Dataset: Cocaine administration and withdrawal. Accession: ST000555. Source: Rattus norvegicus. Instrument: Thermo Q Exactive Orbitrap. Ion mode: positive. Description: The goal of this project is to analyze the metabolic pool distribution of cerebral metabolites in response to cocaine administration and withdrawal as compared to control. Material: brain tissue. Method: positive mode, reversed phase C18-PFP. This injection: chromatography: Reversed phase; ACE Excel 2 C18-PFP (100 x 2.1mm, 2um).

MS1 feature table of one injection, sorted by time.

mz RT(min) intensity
286.9 6.04 3.9e4
308.9 6.04 3.8e4
302.8 6.04 3.8e4
315.7 6.04 3.4e4
797.4 6.04 3.3e4
354.5 6.04 3.2e4
568.2 6.04 3.2e4
562.2 6.04 3.1e4
478.9 6.04 3.0e4
441.1 6.04 2.9e4
408.9 6.04 2.8e4
299.0 6.05 3.5e4
281.2 6.05 3.3e4
322.8 6.05 2.9e4
286.5 6.06 3.4e4
368.7 6.06 2.7e4
610.3 6.07 1.0e5
851.4 6.07 3.0e4
486.4 6.08 3.6e4
409.2 6.08 3.8e4
728.2 6.09 3.6e4
609.4 6.12 8.7e4
300.7 6.12 7.3e4
412.9 6.12 6.3e4
874.5 6.12 4.6e4
643.1 6.12 3.6e4
824.4 6.13 6.2e4
872.5 6.13 5.1e4
923.5 6.13 3.9e4
414.0 6.13 3.8e4
860.4 6.13 3.4e4
596.4 6.13 2.8e4
661.2 6.13 2.7e4
694.2 6.13 2.6e4
848.4 6.14 1.0e5
369.4 6.14 9.6e4
692.1 6.14 8.5e4
611.4 6.14 6.4e4
607.7 6.14 6.2e4
402.3 6.14 6.1e4
